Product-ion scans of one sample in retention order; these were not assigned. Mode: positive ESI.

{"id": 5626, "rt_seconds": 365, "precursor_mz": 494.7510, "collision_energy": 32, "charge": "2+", "data": [[70.065, 17], [72.081, 23], [84.044, 18], [84.081, 19], [86.097, 18], [88.039, 4], [101.071, 7], [102.055, 11], [105.066, 5], [110.071, 25], [113.946, 5], [120.081, 44], [129.103, 25], [130.051, 11], [136.076, 9], [141.103, 6], [142.087, 12], [147.077, 26], [156.102, 11], [201.124, 100], [202.126, 5], [207.112, 8], [229.120, 29], [294.145, 16], [532.273, 14], [661.315, 11], [760.393, 35], [761.388, 9]]}

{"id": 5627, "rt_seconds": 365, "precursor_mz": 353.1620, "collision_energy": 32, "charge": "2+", "data": [[86.097, 18], [87.055, 11], [88.039, 5], [110.071, 73], [156.077, 100], [156.101, 4], [157.081, 6], [158.092, 5], [178.060, 8], [183.112, 4], [186.088, 7], [201.123, 51], [202.125, 4], [228.136, 4], [229.118, 17], [269.160, 14], [295.156, 7], [339.163, 6], [340.197, 4], [343.160, 20], [344.162, 5], [408.181, 6], [414.198, 18], [476.224, 5], [521.272, 10], [549.260, 7], [682.354, 13], [683.349, 6]]}

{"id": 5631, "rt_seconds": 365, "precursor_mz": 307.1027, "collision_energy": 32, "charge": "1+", "data": [[143.110, 1], [144.003, 1], [149.068, 3], [158.018, 5], [160.035, 5], [216.048, 31], [307.103, 100]]}

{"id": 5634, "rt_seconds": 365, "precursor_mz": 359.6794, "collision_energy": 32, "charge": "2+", "data": [[60.045, 9], [84.044, 5], [86.097, 5], [87.055, 10], [101.071, 11], [110.071, 26], [120.081, 48], [144.080, 9], [156.077, 48], [162.091, 15], [173.129, 10], [201.123, 4], [207.113, 100], [208.117, 9], [220.117, 4], [221.104, 6], [235.107, 12], [248.114, 7], [249.099, 10], [266.124, 7], [267.109, 16], [284.134, 6], [350.675, 5], [484.252, 22], [485.258, 4]]}

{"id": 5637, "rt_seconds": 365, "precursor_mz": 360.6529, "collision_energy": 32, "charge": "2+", "data": [[60.045, 8], [86.096, 12], [87.055, 7], [101.071, 7], [110.071, 64], [120.081, 27], [121.084, 8], [156.077, 36], [157.080, 7], [162.092, 8], [173.128, 7], [207.113, 48], [208.116, 26], [215.082, 6], [223.594, 11], [235.108, 7], [246.597, 13], [267.110, 6], [271.625, 6], [280.138, 15], [294.134, 9], [294.628, 8], [303.139, 54], [303.640, 15], [360.653, 100], [484.251, 6], [485.259, 11], [583.233, 6]]}

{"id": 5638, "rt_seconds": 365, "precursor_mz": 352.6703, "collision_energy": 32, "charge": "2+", "data": [[86.096, 16], [87.055, 12], [88.039, 4], [110.071, 67], [156.077, 93], [158.093, 5], [178.058, 8], [183.112, 4], [186.087, 6], [201.124, 42], [226.082, 4], [229.118, 13], [269.160, 11], [295.154, 6], [334.152, 6], [339.164, 6], [343.162, 17], [344.164, 5], [352.670, 100], [406.239, 4], [408.184, 7], [414.197, 18], [415.195, 4], [436.176, 4], [476.226, 6], [521.267, 10], [549.263, 8], [682.353, 14]]}

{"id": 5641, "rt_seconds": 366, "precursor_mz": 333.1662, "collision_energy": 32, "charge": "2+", "data": [[70.029, 4], [86.096, 35], [88.039, 25], [110.071, 69], [115.051, 11], [138.092, 5], [141.066, 5], [141.102, 11], [155.118, 16], [156.077, 100], [156.101, 5], [157.080, 6], [183.113, 33], [188.071, 6], [201.123, 49], [202.127, 4], [211.107, 4], [254.150, 5], [269.159, 6], [280.130, 5], [280.645, 7], [289.159, 11], [289.655, 6], [315.648, 4], [324.654, 4], [340.198, 7], [437.215, 31], [438.216, 5]]}

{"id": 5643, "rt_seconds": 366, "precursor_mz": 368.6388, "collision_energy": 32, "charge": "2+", "data": [[82.053, 11], [86.097, 51], [88.040, 16], [109.064, 10], [110.072, 100], [141.103, 8], [156.077, 59], [183.112, 12], [201.124, 38], [229.119, 8], [231.580, 28], [245.580, 10], [254.584, 45], [281.589, 12], [293.609, 16], [302.124, 16], [311.126, 34], [311.629, 11], [316.116, 10], [316.614, 15], [324.155, 16], [324.611, 20], [350.123, 9], [359.635, 28], [360.130, 12], [368.639, 73], [397.086, 13], [430.122, 8]]}

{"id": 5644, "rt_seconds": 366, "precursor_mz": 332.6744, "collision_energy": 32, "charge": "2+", "data": [[70.029, 4], [86.097, 37], [88.039, 24], [110.071, 66], [113.107, 4], [115.050, 10], [138.091, 4], [141.066, 6], [141.102, 9], [155.118, 18], [156.077, 100], [156.102, 6], [183.113, 40], [201.124, 46], [211.108, 4], [254.151, 4], [269.161, 6], [280.130, 6], [280.644, 8], [289.157, 12], [289.655, 7], [314.186, 4], [315.648, 5], [323.198, 6], [323.691, 3], [324.655, 4], [340.200, 8], [437.214, 33]]}

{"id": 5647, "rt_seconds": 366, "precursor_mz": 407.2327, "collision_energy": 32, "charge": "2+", "data": [[70.065, 100], [72.081, 9], [84.045, 15], [86.097, 29], [87.056, 36], [88.039, 17], [110.072, 27], [112.086, 10], [115.050, 11], [128.664, 8], [132.077, 42], [203.103, 79], [209.059, 10], [226.084, 19], [239.150, 17], [243.110, 24], [256.176, 8], [302.825, 8], [347.168, 18], [369.208, 8], [389.716, 20], [390.207, 16], [472.285, 27], [498.276, 11], [571.349, 37], [572.362, 8], [583.364, 10], [611.360, 10]]}

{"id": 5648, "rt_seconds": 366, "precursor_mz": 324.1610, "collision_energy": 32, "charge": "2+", "data": [[69.070, 10], [70.029, 5], [86.096, 18], [98.024, 4], [110.023, 4], [110.071, 96], [115.051, 11], [124.040, 9], [138.091, 4], [141.067, 5], [155.118, 18], [156.077, 100], [157.083, 4], [166.086, 15], [183.113, 18], [193.097, 18], [211.109, 26], [251.154, 4], [265.106, 8], [269.161, 5], [301.160, 6], [308.126, 8], [315.648, 6], [324.160, 39], [340.200, 4], [351.166, 5], [379.163, 9], [437.212, 18]]}

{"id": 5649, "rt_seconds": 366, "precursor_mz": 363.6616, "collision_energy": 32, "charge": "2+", "data": [[88.039, 25], [96.817, 17], [110.071, 82], [165.055, 24], [176.016, 22], [289.379, 18], [312.171, 100], [335.070, 87], [353.659, 23], [704.319, 42]]}

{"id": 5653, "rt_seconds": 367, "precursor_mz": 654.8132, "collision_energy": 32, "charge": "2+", "data": [[101.071, 8], [110.071, 68], [119.081, 13], [129.102, 23], [136.075, 6], [181.062, 5], [185.165, 10], [195.081, 6], [201.122, 7], [221.101, 4], [225.096, 5], [229.116, 4], [230.116, 8], [243.108, 6], [245.079, 4], [297.157, 8], [302.803, 5], [325.151, 10], [588.290, 4], [602.292, 6], [640.853, 4], [645.800, 11], [646.322, 7], [654.819, 100], [756.369, 7], [865.935, 6], [866.435, 10], [1066.508, 10]]}

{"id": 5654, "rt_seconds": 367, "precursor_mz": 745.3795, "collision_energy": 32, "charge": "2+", "data": [[110.071, 62], [111.075, 5], [126.056, 4], [129.102, 13], [136.075, 10], [159.091, 6], [164.118, 7], [165.054, 3], [182.081, 6], [201.123, 6], [209.139, 14], [237.137, 9], [253.099, 4], [532.268, 6], [668.353, 4], [676.315, 6], [681.349, 4], [681.656, 20], [681.983, 100], [682.315, 40], [682.650, 12], [741.354, 4], [823.101, 4], [823.430, 9], [823.764, 4], [891.123, 3], [891.465, 3], [904.407, 9]]}

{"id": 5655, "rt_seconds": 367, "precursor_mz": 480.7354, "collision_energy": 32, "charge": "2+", "data": [[70.065, 3], [72.081, 36], [127.087, 8], [142.086, 11], [169.097, 7], [187.108, 100], [188.111, 5], [215.103, 35], [239.150, 6], [259.092, 3], [314.172, 3], [373.688, 6], [416.178, 5], [433.200, 4], [532.273, 31], [533.278, 6], [647.299, 22], [648.299, 5], [746.369, 24], [747.376, 7]]}

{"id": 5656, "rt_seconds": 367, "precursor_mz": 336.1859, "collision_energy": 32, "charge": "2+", "data": [[107.049, 9], [110.072, 13], [119.049, 12], [123.044, 20], [147.045, 14], [156.077, 2], [160.088, 2], [165.055, 15], [222.149, 4], [263.167, 2], [272.171, 5], [272.668, 2], [281.176, 21], [281.675, 8], [290.181, 17], [290.682, 6], [304.181, 22], [304.678, 9], [313.183, 65], [313.684, 22], [327.180, 16], [327.681, 5], [334.238, 8], [336.187, 100], [352.250, 12], [461.312, 3], [507.317, 2], [516.299, 2]]}

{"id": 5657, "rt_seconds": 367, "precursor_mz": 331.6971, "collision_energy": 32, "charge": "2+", "data": [[60.056, 8], [70.065, 16], [110.072, 18], [112.087, 10], [133.590, 5], [136.076, 12], [137.079, 11], [138.081, 4], [156.077, 16], [156.593, 13], [157.109, 8], [175.119, 34], [185.097, 5], [235.120, 4], [284.164, 5], [294.169, 4], [297.185, 4], [304.681, 6], [305.179, 5], [312.177, 28], [313.181, 4], [313.686, 69], [314.188, 22], [315.198, 5], [322.692, 100], [323.194, 32], [331.697, 47], [470.271, 5]]}

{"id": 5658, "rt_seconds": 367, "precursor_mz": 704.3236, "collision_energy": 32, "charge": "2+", "data": [[101.071, 11], [110.072, 65], [126.055, 21], [129.102, 10], [132.102, 12], [138.054, 17], [144.065, 16], [164.119, 8], [186.077, 19], [201.124, 23], [204.087, 15], [209.140, 19], [229.118, 7], [237.135, 10], [245.187, 7], [339.161, 6], [343.162, 7], [567.278, 13], [704.329, 100], [734.727, 9], [759.732, 6], [802.082, 9], [802.416, 19], [802.756, 12], [856.435, 11], [856.772, 9], [1101.578, 8], [1171.510, 7]]}

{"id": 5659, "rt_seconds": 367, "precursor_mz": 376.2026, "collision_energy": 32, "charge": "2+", "data": [[52.802, 7], [60.045, 11], [80.037, 6], [84.045, 8], [84.081, 12], [85.481, 7], [87.056, 9], [101.072, 13], [110.073, 8], [120.081, 43], [129.068, 8], [129.102, 21], [130.087, 11], [147.113, 18], [161.817, 8], [162.092, 11], [196.144, 10], [197.127, 9], [207.112, 100], [208.119, 8], [255.207, 7], [258.145, 9], [276.158, 9], [500.276, 12], [517.300, 22], [568.337, 7]]}

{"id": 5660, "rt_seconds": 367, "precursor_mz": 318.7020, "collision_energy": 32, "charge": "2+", "data": [[60.074, 5], [60.081, 14], [83.515, 5], [84.081, 19], [85.029, 87], [110.072, 28], [123.917, 5], [128.313, 5], [130.065, 100], [130.085, 8], [144.101, 10], [156.077, 9], [176.071, 46], [202.874, 6], [218.868, 17], [220.883, 12], [260.091, 32], [278.170, 6], [284.174, 12], [291.685, 8], [300.690, 14], [301.084, 9], [309.693, 8], [318.703, 43], [322.951, 9], [379.440, 6], [398.276, 6]]}

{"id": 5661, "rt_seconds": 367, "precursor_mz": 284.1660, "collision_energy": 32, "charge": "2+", "data": [[86.096, 15], [110.071, 6], [138.052, 18], [156.078, 12], [188.068, 100], [286.012, 4]]}

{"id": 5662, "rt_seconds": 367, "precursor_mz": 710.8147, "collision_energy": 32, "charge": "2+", "data": [[101.071, 3], [110.072, 24], [116.071, 3], [129.102, 10], [130.049, 8], [147.076, 14], [161.092, 7], [189.086, 6], [217.101, 5], [260.162, 3], [284.162, 6], [468.747, 5], [597.797, 5], [670.836, 100], [671.336, 58], [671.836, 18], [936.495, 5]]}

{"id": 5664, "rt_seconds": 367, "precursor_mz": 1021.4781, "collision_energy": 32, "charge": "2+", "data": [[164.118, 7], [201.124, 2], [209.140, 15], [210.143, 1], [237.135, 8], [253.093, 4], [290.160, 1], [334.150, 5], [352.161, 6], [465.256, 1], [694.316, 4], [903.410, 2], [903.908, 1], [930.931, 2], [946.395, 2], [1012.463, 4], [1012.961, 5], [1013.461, 4], [1021.466, 100], [1096.558, 5], [1097.547, 2], [1211.595, 2], [1348.617, 6], [1349.620, 3], [1577.668, 2], [1690.751, 2], [1805.754, 2], [1806.811, 1]]}

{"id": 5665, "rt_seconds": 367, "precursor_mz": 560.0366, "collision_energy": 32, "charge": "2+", "data": [[84.045, 47], [84.081, 40], [86.097, 44], [101.070, 16], [110.072, 100], [120.081, 44], [126.056, 7], [129.103, 53], [130.049, 8], [136.075, 15], [156.078, 14], [158.687, 7], [166.062, 9], [187.145, 8], [201.125, 12], [544.012, 9], [657.644, 9], [713.691, 12], [1054.906, 10]]}

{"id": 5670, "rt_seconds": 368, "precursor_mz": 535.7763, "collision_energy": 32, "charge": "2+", "data": [[84.045, 55], [84.081, 44], [86.096, 77], [87.099, 8], [88.039, 11], [98.096, 9], [101.072, 20], [102.055, 14], [110.071, 100], [115.088, 8], [120.081, 17], [129.066, 8], [129.102, 47], [136.076, 28], [156.079, 8], [185.091, 8], [185.166, 16], [199.148, 9], [209.131, 26], [210.132, 9], [227.138, 11], [253.117, 11], [310.140, 11], [372.194, 10], [550.247, 13], [585.263, 27], [585.586, 10], [603.237, 8]]}

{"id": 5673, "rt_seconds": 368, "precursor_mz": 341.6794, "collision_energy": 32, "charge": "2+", "data": [[86.096, 34], [88.039, 11], [110.071, 40], [136.030, 8], [156.076, 76], [156.100, 8], [183.115, 10], [186.086, 12], [201.124, 100], [223.112, 8], [269.159, 11], [454.237, 18], [627.051, 9]]}

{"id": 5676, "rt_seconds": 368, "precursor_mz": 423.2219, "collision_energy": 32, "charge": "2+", "data": [[70.065, 48], [72.081, 100], [110.071, 65], [121.643, 18], [155.251, 22], [159.047, 29], [171.152, 27], [186.124, 34], [187.106, 47], [201.123, 35], [236.165, 48], [277.503, 23], [290.206, 20], [302.866, 22], [337.355, 20], [345.691, 18], [352.158, 33], [406.291, 40], [407.463, 22], [489.219, 29], [631.337, 32]]}

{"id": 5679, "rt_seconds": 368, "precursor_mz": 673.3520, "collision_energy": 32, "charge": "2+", "data": [[101.071, 4], [110.072, 4], [129.102, 40], [130.050, 7], [131.082, 16], [147.077, 9], [186.123, 10], [214.120, 5], [216.099, 3], [217.081, 4], [234.109, 10], [242.113, 14], [325.154, 3], [343.159, 4], [419.226, 5], [490.263, 6], [578.320, 5], [636.344, 5], [642.351, 5], [642.852, 4], [651.357, 100], [651.858, 51], [673.349, 39], [713.379, 4], [812.453, 4], [883.499, 3]]}

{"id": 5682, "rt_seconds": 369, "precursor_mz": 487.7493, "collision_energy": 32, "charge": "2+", "data": [[84.044, 6], [86.096, 100], [87.100, 3], [88.039, 4], [106.050, 15], [110.071, 5], [120.081, 5], [129.103, 4], [201.124, 6], [219.134, 11], [254.125, 8], [271.151, 5], [322.143, 6], [364.689, 10], [378.685, 6], [400.196, 4], [478.742, 5], [528.252, 4], [571.299, 5], [626.254, 4], [643.280, 48], [644.283, 10], [756.365, 36], [757.366, 10], [869.447, 3]]}

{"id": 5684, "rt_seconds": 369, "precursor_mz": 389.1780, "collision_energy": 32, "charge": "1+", "data": [[70.065, 1], [110.071, 1], [129.103, 1], [302.820, 1], [389.178, 100]]}

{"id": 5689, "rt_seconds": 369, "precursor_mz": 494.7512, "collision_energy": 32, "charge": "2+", "data": [[70.065, 70], [72.081, 27], [84.044, 46], [84.081, 54], [86.096, 40], [101.072, 12], [102.054, 17], [110.071, 71], [120.081, 54], [129.103, 45], [130.049, 14], [136.076, 17], [197.107, 13], [201.084, 16], [201.123, 100], [216.093, 11], [229.119, 32], [235.120, 13], [352.255, 13], [367.197, 11], [373.193, 33], [379.221, 44], [532.272, 18], [661.322, 15], [760.394, 24]]}

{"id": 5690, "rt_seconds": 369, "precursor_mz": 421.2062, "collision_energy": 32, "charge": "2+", "data": [[70.065, 8], [86.096, 42], [96.095, 5], [110.071, 48], [129.102, 7], [141.102, 5], [147.075, 6], [148.111, 5], [156.104, 8], [167.091, 5], [183.113, 10], [195.524, 5], [201.124, 100], [225.098, 17], [229.116, 20], [234.148, 7], [235.115, 5], [258.108, 5], [267.107, 6], [346.188, 6], [350.228, 10], [356.172, 5], [373.196, 6], [389.188, 8], [404.278, 11], [421.203, 15], [500.213, 11], [613.303, 24]]}

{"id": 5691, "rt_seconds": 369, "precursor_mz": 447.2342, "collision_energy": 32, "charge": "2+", "data": [[64.511, 16], [70.065, 21], [84.044, 32], [84.081, 89], [86.096, 18], [110.071, 99], [113.946, 17], [120.081, 32], [129.102, 100], [134.046, 27], [221.105, 42], [249.100, 38], [266.134, 16], [317.370, 18], [429.189, 24], [430.173, 30], [437.241, 20], [438.226, 23], [438.725, 25], [460.275, 26], [796.710, 18], [801.170, 20]]}

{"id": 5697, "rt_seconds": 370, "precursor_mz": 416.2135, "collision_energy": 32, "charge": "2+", "data": [[72.081, 36], [88.039, 3], [127.087, 8], [142.086, 10], [169.096, 5], [187.108, 100], [188.111, 5], [215.102, 25], [239.151, 6], [274.186, 12], [287.134, 6], [309.163, 3], [403.231, 36], [404.229, 5], [518.259, 16], [617.323, 24], [618.325, 4]]}

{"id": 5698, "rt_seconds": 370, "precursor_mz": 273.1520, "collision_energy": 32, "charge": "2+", "data": [[69.070, 4], [110.072, 22], [152.076, 5], [156.077, 8], [164.076, 7], [167.090, 6], [176.094, 5], [183.103, 4], [185.096, 5], [199.097, 13], [202.912, 3], [206.104, 5], [208.103, 5], [213.111, 5], [223.133, 5], [229.110, 4], [232.138, 27], [232.638, 4], [241.143, 16], [246.139, 5], [255.142, 100], [255.643, 33], [258.902, 5], [264.147, 86], [264.648, 26], [372.215, 4]]}

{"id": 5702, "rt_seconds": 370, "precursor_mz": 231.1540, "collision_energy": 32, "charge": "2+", "data": [[55.055, 15], [69.070, 11], [84.081, 39], [86.096, 15], [113.097, 10], [131.085, 10], [144.110, 25], [151.118, 10], [156.110, 8], [165.115, 12], [166.104, 27], [173.112, 26], [187.110, 10], [191.149, 17], [200.154, 71], [200.656, 13], [201.127, 6], [204.139, 6], [213.142, 16], [217.035, 8], [222.149, 100], [222.650, 23], [226.123, 5], [270.185, 6], [345.257, 9], [382.274, 11], [389.243, 6], [426.266, 6]]}

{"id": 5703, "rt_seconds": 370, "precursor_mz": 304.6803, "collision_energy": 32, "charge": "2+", "data": [[60.081, 15], [61.084, 4], [76.046, 4], [76.054, 4], [81.070, 59], [82.073, 26], [83.076, 8], [84.045, 12], [84.081, 4], [85.029, 17], [86.032, 5], [87.033, 5], [99.081, 100], [100.084, 58], [101.086, 33], [130.050, 27], [144.102, 4], [145.105, 4], [146.108, 4], [148.060, 4], [159.102, 4], [161.107, 4], [218.868, 5], [244.126, 7], [245.129, 24], [415.298, 8], [433.304, 4], [435.321, 5]]}

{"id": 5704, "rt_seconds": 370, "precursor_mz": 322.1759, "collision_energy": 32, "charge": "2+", "data": [[70.065, 22], [84.081, 20], [110.072, 100], [129.103, 35], [147.072, 20], [156.078, 54], [208.881, 18], [275.123, 74], [302.784, 20], [304.166, 99], [304.668, 26], [313.173, 51], [313.671, 19], [315.199, 20]]}

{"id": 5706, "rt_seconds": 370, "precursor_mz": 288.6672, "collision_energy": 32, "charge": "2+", "data": [[88.039, 49], [90.033, 11], [99.045, 12], [116.034, 22], [134.045, 100], [141.995, 10], [195.035, 13], [199.147, 17], [212.154, 13], [225.144, 14], [235.654, 11], [243.665, 13], [247.654, 32], [248.155, 13], [256.661, 20], [257.155, 12], [271.156, 17], [332.219, 25], [415.296, 89], [416.298, 22]]}

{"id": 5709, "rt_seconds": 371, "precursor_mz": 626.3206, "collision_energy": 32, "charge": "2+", "data": [[101.071, 8], [105.066, 6], [110.072, 38], [120.081, 15], [129.067, 4], [129.102, 38], [130.050, 9], [136.077, 4], [147.076, 8], [156.077, 9], [166.061, 4], [186.090, 4], [186.123, 4], [195.086, 4], [207.125, 8], [216.098, 11], [231.113, 6], [235.118, 11], [240.136, 4], [460.274, 13], [561.550, 5], [608.306, 4], [617.311, 4], [621.818, 7], [622.065, 8], [622.315, 7], [626.319, 100], [670.353, 4]]}

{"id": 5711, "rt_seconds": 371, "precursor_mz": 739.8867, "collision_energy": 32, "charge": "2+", "data": [[110.072, 35], [120.081, 15], [126.055, 7], [129.102, 31], [130.050, 11], [136.076, 8], [142.123, 6], [147.076, 17], [157.098, 9], [185.092, 8], [186.075, 7], [187.144, 85], [188.147, 8], [201.125, 8], [215.139, 15], [216.098, 8], [662.326, 8], [667.990, 96], [668.323, 100], [668.656, 58], [668.990, 20], [692.839, 22], [693.094, 23], [693.345, 17], [1001.476, 44], [1001.978, 43], [1002.478, 27], [1002.972, 9]]}

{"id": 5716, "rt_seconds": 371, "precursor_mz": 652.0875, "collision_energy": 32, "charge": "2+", "data": [[101.071, 15], [102.055, 6], [110.072, 100], [120.081, 45], [129.103, 55], [136.076, 10], [147.076, 12], [156.077, 19], [186.081, 6], [207.124, 12], [216.097, 7], [225.097, 7], [235.119, 10], [239.150, 7], [240.135, 9], [254.150, 6], [443.221, 7], [521.149, 7], [637.327, 10], [637.654, 10], [642.332, 10], [643.327, 13], [643.826, 7], [647.836, 8], [648.076, 7], [648.315, 7], [859.426, 12], [859.919, 10]]}

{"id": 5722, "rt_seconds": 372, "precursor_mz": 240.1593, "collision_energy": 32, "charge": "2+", "data": [[55.055, 6], [84.081, 17], [86.097, 6], [113.097, 6], [131.085, 5], [144.110, 14], [151.118, 5], [165.115, 7], [166.105, 8], [173.113, 12], [187.112, 8], [200.155, 53], [200.193, 5], [200.656, 12], [204.139, 4], [209.159, 8], [222.149, 100], [222.651, 19], [226.046, 11], [226.121, 5], [227.021, 6], [228.025, 4], [229.004, 6], [231.154, 23], [242.039, 5], [302.784, 4], [345.251, 4], [382.275, 6]]}

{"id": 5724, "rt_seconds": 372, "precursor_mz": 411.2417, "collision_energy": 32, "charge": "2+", "data": [[84.045, 5], [84.081, 46], [110.071, 13], [129.102, 23], [130.087, 7], [147.113, 7], [195.084, 4], [240.135, 2], [332.192, 3], [375.716, 2], [376.216, 2], [384.720, 3], [385.220, 2], [402.240, 4], [402.734, 2], [411.242, 100], [426.273, 3], [427.270, 2], [444.286, 8], [462.296, 17], [463.301, 3], [472.280, 2], [529.301, 3], [547.311, 4], [657.366, 4], [658.354, 2], [675.367, 2], [693.381, 2]]}

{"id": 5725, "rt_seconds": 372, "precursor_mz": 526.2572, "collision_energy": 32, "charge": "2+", "data": [[84.044, 8], [84.081, 12], [86.096, 11], [110.071, 86], [129.102, 20], [138.067, 5], [162.102, 10], [166.061, 19], [195.086, 7], [207.123, 10], [217.108, 9], [235.119, 33], [319.141, 12], [378.186, 7], [387.194, 8], [392.186, 7], [435.719, 11], [444.724, 6], [477.729, 18], [478.233, 6], [482.724, 15], [483.218, 7], [508.737, 8], [517.265, 35], [517.762, 17], [526.258, 100], [636.325, 6], [817.396, 13]]}

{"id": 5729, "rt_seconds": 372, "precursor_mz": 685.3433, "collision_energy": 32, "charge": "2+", "data": [[101.071, 24], [110.072, 100], [129.103, 35], [130.050, 13], [142.086, 11], [144.755, 11], [192.098, 12], [199.526, 12], [302.779, 11], [393.202, 12], [678.677, 18], [685.334, 89]]}

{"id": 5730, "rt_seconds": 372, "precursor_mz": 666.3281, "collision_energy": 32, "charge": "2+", "data": [[101.071, 10], [110.072, 44], [112.089, 4], [129.102, 33], [130.051, 9], [133.061, 12], [138.058, 5], [147.079, 4], [150.067, 4], [156.078, 6], [167.091, 4], [195.088, 7], [201.124, 7], [244.091, 6], [266.155, 5], [276.154, 8], [444.284, 12], [490.212, 23], [490.718, 10], [517.776, 4], [583.291, 6], [583.791, 11], [584.302, 6], [648.814, 6], [657.322, 58], [657.833, 28], [658.324, 15], [666.330, 100]]}

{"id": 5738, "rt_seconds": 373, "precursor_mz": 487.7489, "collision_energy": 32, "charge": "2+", "data": [[70.065, 11], [72.081, 28], [84.044, 9], [84.081, 11], [86.097, 16], [88.039, 5], [102.055, 13], [110.072, 14], [120.081, 17], [129.102, 10], [141.102, 8], [142.086, 12], [156.102, 15], [186.124, 13], [187.110, 8], [201.124, 100], [202.127, 11], [229.118, 20], [239.150, 9], [444.284, 6], [532.272, 37], [533.276, 5], [604.819, 6], [647.311, 12], [678.345, 5], [746.371, 30], [747.359, 7], [760.382, 7]]}

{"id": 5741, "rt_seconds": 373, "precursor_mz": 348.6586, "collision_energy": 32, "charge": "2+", "data": [[70.065, 19], [84.044, 23], [85.029, 6], [110.071, 33], [120.081, 96], [121.084, 5], [130.050, 6], [136.062, 4], [162.103, 5], [166.061, 16], [186.092, 15], [195.088, 9], [197.098, 5], [207.125, 9], [211.095, 9], [219.609, 16], [231.113, 100], [232.115, 10], [235.119, 48], [236.122, 5], [259.107, 7], [292.140, 7], [341.157, 13], [351.140, 19], [393.188, 4], [420.199, 11], [421.188, 8], [438.209, 24]]}

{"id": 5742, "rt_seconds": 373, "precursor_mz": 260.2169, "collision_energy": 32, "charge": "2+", "data": [[58.065, 21], [60.081, 4], [71.085, 5], [84.081, 23], [85.029, 45], [98.096, 5], [99.080, 7], [112.112, 26], [138.626, 4], [148.112, 4], [157.120, 4], [183.911, 6], [185.927, 5], [201.112, 19], [203.940, 4], [205.122, 5], [213.960, 5], [214.171, 13], [214.670, 4], [223.176, 9], [227.938, 5], [231.973, 3], [251.704, 100], [252.205, 32], [260.219, 26], [391.297, 28], [392.298, 5], [462.368, 7]]}

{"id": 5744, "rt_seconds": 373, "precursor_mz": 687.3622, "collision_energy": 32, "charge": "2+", "data": [[110.072, 1], [120.081, 5], [129.102, 17], [166.086, 3], [185.090, 2], [197.102, 1], [214.125, 2], [222.123, 2], [240.134, 3], [277.118, 2], [479.208, 2], [540.303, 1], [567.796, 1], [569.308, 1], [590.826, 1], [604.821, 4], [605.316, 2], [613.828, 2], [678.358, 2], [678.858, 2], [687.363, 100], [782.427, 2], [805.420, 5], [806.403, 1], [867.512, 2], [895.524, 1], [933.517, 1], [1134.587, 2]]}

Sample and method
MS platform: Thermo Q Exactive HF-X Orbitrap
Preparation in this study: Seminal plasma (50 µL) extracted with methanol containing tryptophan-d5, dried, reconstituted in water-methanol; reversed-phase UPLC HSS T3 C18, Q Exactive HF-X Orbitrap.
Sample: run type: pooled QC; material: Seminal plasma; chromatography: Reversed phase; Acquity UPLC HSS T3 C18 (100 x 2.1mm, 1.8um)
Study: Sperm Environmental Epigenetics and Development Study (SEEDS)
